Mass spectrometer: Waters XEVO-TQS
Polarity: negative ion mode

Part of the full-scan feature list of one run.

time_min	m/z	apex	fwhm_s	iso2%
2.72	221.828	3.7e6	55	-
2.77	223.557	5.5e6	145	-
2.77	215.234	4.0e6	132	-
2.81	314.847	2.3e6	11	-
2.86	364.843	2.8e6	50	-
2.86	365.483	2.5e6	11	-
2.86	127.909	2.3e6	26	-
2.90	140.393	2.8e6	21	-
2.90	326.177	2.2e6	32	-
2.94	208.000	5.0e6	111	-
2.94	221.700	3.6e6	161	-
2.94	221.316	3.4e6	40	-
2.94	301.467	2.3e6	21	-
2.94	311.966	2.2e6	21	-
2.99	223.172	2.9e6	34	-
3.03	214.914	1.8e7	137	-
3.03	212.801	1.7e7	126	-
3.03	221.956	4.7e6	74	-
3.03	208.128	3.5e6	119	-
3.03	115.360	2.6e6	37	-
3.03	127.652	2.5e6	55	-
3.07	212.737	1.5e7	129	-
3.07	215.170	9.4e6	92	-
3.07	213.185	6.7e6	76	-
3.07	223.621	6.1e6	105	-
3.07	207.936	4.4e6	24	-
3.12	223.941	6.0e6	29	-
3.12	223.685	5.7e6	87	-
3.12	223.429	4.7e6	113	-
3.12	223.237	4.1e6	79	-
3.12	225.861	3.7e6	137	-
3.12	225.477	3.6e6	90	-
3.12	224.133	2.9e6	29	-
3.12	339.621	2.8e6	18	-
3.12	340.261	2.4e6	21	-
3.12	232.775	2.2e6	29	-
3.16	205.503	1.3e7	145	-
3.16	207.808	6.5e6	24	-
3.16	225.669	4.8e6	42	-
3.16	207.488	4.6e6	100	-
3.16	312.926	4.1e6	34	-
3.16	221.444	3.8e6	66	-
3.16	146.603	3.2e6	21	-
3.16	232.839	2.9e6	16	-
3.16	294.297	2.9e6	208	-
3.16	225.413	2.7e6	82	-
3.16	314.206	2.5e6	29	-
3.21	216.322	4.8e6	113	-
3.21	214.210	4.4e6	134	-
3.21	207.616	4.4e6	105	-
3.21	225.989	3.8e6	95	-
3.21	208.064	3.7e6	158	-
3.25	212.993	1.6e7	111	-
3.25	204.095	1.5e7	177	-
3.25	312.478	5.0e6	58	-
3.25	312.798	4.9e6	74	-
3.25	146.923	3.1e6	74	-
3.29	212.353	1.0e7	97	-
3.34	205.759	1.8e7	145	-
3.34	205.631	1.7e7	179	-
3.34	296.602	3.9e6	150	-
3.34	213.249	3.5e6	105	-
3.34	326.113	2.2e6	55	-
3.38	214.530	1.7e7	121	-
3.38	214.466	1.6e7	137	-
3.38	205.567	1.4e7	198	-
3.38	212.481	1.3e7	103	-
3.38	214.338	9.8e6	129	-
3.38	314.334	3.4e6	95	-
3.38	216.258	3.3e6	126	-
3.38	225.605	2.9e6	100	-
3.43	212.673	1.8e7	111	-
3.43	214.402	1.3e7	116	-
3.43	212.289	7.5e6	113	-
3.43	203.262	6.3e6	97	-
3.43	223.365	4.8e6	150	-
3.43	204.287	4.2e6	100	-
3.43	305.308	4.0e6	103	-
3.43	207.360	3.5e6	92	-
3.43	312.990	3.4e6	90	-
3.43	146.539	2.9e6	26	-
3.43	365.291	2.5e6	53	-
3.47	212.545	1.3e7	108	-
3.47	216.386	7.1e6	150	-
3.47	225.733	3.9e6	69	-
3.47	225.797	3.6e6	47	-
3.47	221.572	3.5e6	132	-
3.47	314.462	3.2e6	113	-
3.47	301.851	3.2e6	42	-
3.47	292.889	3.0e6	84	-
3.51	214.594	2.1e7	116	-
3.51	214.978	1.8e7	124	-
3.51	203.966	1.8e7	245	-
3.51	215.042	1.7e7	140	-
3.51	212.609	1.4e7	126	-
3.51	204.159	1.3e7	142	-
3.51	205.375	1.1e7	100	-
3.51	223.813	6.8e6	71	-
3.51	223.877	6.3e6	92	-
3.51	222.020	4.4e6	40	-
3.51	221.764	4.1e6	113	-
3.51	305.564	2.7e6	53	-
3.51	207.296	2.5e6	32	-
3.56	203.710	1.9e7	221	-
3.56	214.722	1.9e7	132	-
3.56	212.865	1.9e7	95	-
3.56	212.929	1.4e7	132	-
3.56	206.143	1.2e7	105	-
3.56	213.121	9.7e6	124	-
3.56	204.223	8.6e6	105	-
3.56	223.493	4.4e6	92	-
3.56	314.847	3.3e6	121	-
3.56	128.037	2.4e6	84	-
3.56	312.030	2.4e6	21	-
3.60	205.695	1.7e7	142	-
3.60	203.390	1.3e7	121	-
3.60	213.057	1.2e7	108	-
3.60	212.225	5.1e6	100	-
3.60	312.542	4.4e6	55	-
3.60	207.552	4.3e6	140	-
3.60	294.553	4.1e6	158	-
3.60	205.247	3.9e6	169	-
3.60	222.084	3.6e6	61	-
3.60	301.211	3.5e6	53	-
3.60	305.244	3.4e6	92	-
3.60	127.845	3.3e6	74	-
3.60	305.500	3.3e6	92	-
3.65	205.887	1.7e7	206	-
3.65	314.398	3.9e6	21	-
3.65	305.116	3.1e6	55	-
3.65	303.131	3.0e6	82	-
3.65	127.652	2.8e6	58	-
3.65	310.237	2.3e6	34	-
3.65	292.377	2.3e6	29	-
3.65	292.312	2.2e6	18	-
3.69	214.786	2.0e7	134	-
3.69	203.838	2.0e7	184	-
3.69	205.823	1.8e7	171	-
3.69	205.951	1.7e7	179	-
3.69	206.079	1.6e7	137	-
3.69	203.454	1.4e7	163	-
3.69	205.439	1.2e7	134	-
3.69	205.311	7.5e6	148	-
3.69	224.005	6.0e6	90	-
3.69	207.872	5.5e6	95	-
3.69	221.508	5.2e6	32	-
3.69	207.680	4.9e6	58	-
3.69	223.301	4.5e6	126	-
3.69	224.069	4.4e6	124	-
3.69	225.925	4.2e6	116	-
3.69	224.133	3.6e6	32	-
3.69	221.380	3.0e6	92	-
3.69	314.206	2.9e6	79	-
3.73	214.850	2.0e7	126	-
3.73	206.015	1.7e7	174	-
3.73	203.326	9.9e6	192	-
3.73	207.424	3.5e6	155	-
3.73	293.081	2.9e6	24	-
3.73	302.043	2.6e6	13	-
3.73	204.351	2.2e6	58	-
3.78	203.582	1.7e7	198	-
3.78	214.274	8.2e6	124	-
3.78	200.958	5.3e6	53	-
3.78	221.636	4.7e6	55	-
3.78	304.732	4.2e6	37	-
3.78	225.541	3.6e6	95	-
3.78	221.892	3.5e6	187	-
3.78	141.417	3.2e6	150	-
3.78	301.723	2.8e6	55	-
3.82	301.659	3.0e6	103	-
3.82	127.909	2.6e6	87	-
3.87	203.774	1.9e7	177	-
3.87	303.579	5.6e6	79	-
3.87	312.862	4.5e6	69	-
3.87	304.028	4.4e6	92	-
3.87	301.531	3.9e6	103	-
3.87	301.339	3.7e6	92	-
3.87	296.538	3.3e6	182	-
3.87	305.820	3.1e6	113	-
3.87	200.637	3.1e6	119	-
3.87	226.053	2.7e6	129	-
3.87	314.910	2.7e6	140	-
3.87	301.915	2.6e6	32	-
3.87	304.092	2.6e6	116	-
3.91	214.658	2.1e7	137	-
3.91	215.106	1.4e7	116	-
3.91	223.749	6.7e6	69	-
3.91	207.744	5.5e6	100	-
3.91	312.670	4.6e6	34	-
3.91	312.734	4.2e6	66	-
3.91	303.387	4.1e6	90	-
3.91	305.372	4.0e6	42	-
3.91	206.271	3.9e6	90	-
3.91	314.590	3.7e6	50	-
3.91	305.628	3.3e6	121	-
3.91	305.564	3.3e6	40	-
3.91	203.198	2.8e6	66	-
3.91	449.661	2.3e6	13	-
3.91	306.076	2.3e6	45	-
3.95	203.646	1.7e7	277	-
